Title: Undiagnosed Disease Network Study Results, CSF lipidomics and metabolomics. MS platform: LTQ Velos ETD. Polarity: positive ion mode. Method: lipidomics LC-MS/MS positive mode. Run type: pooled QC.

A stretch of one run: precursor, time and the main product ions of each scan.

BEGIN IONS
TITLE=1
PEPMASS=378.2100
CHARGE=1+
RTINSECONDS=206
97.065 50
99.044 76
101.060 42
109.069 39
113.060 51
115.077 62
117.010 100
121.074 41
124.080 37
141.091 63
148.979 35
152.071 45
154.141 41
187.965 38
206.156 62
264.746 43
265.972 33
320.662 42
325.688 42
346.148 93
363.959 39
END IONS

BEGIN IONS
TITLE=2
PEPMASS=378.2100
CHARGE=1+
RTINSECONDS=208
101.028 8
108.982 11
111.094 15
113.078 17
115.088 19
123.097 7
125.054 9
141.045 12
248.127 8
301.199 9
304.166 8
318.258 13
320.168 12
332.168 11
334.205 17
335.337 9
336.360 13
342.179 13
343.251 24
346.327 67
360.169 100
361.173 63
END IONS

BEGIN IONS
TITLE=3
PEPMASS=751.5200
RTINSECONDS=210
574.483 4
591.803 37
592.582 100
593.428 30
END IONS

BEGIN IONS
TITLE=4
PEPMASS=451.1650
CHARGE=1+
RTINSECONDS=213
331.134 4
387.176 54
395.065 100
433.135 47
END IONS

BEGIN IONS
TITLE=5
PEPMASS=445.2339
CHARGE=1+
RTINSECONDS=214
271.159 5
385.107 6
427.353 24
428.301 100
429.212 11
END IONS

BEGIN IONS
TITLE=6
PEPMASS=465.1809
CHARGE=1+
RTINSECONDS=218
331.150 4
387.156 61
409.095 83
433.157 100
END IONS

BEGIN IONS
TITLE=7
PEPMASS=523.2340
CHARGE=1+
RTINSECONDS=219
323.187 6
335.281 5
351.242 4
403.251 5
435.190 12
442.952 4
449.243 5
461.232 5
463.217 42
464.458 7
465.185 100
479.176 7
487.128 8
491.321 8
505.282 37
506.159 16
514.210 7
514.855 6
END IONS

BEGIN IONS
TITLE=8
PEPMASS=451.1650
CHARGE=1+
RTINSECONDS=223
331.130 4
387.187 53
395.078 100
433.119 46
END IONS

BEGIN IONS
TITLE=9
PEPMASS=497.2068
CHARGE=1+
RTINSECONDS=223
197.034 13
401.215 43
419.186 100
441.145 5
447.161 21
465.163 56
479.183 26
END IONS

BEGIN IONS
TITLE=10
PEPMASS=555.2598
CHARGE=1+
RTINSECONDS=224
102.068 18
121.066 17
123.043 21
133.087 35
163.015 25
197.057 45
216.123 29
239.046 62
245.095 64
301.159 41
316.090 17
348.354 17
401.210 61
419.220 68
423.001 100
431.790 16
435.119 23
447.162 19
457.155 35
495.289 19
497.205 30
499.027 42
END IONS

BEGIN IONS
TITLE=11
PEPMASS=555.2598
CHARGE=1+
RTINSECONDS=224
495.179 5
496.416 6
497.214 100
499.018 8
513.442 4
537.298 9
END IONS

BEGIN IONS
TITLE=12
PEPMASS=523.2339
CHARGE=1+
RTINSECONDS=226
465.168 100
505.312 9
514.828 6
END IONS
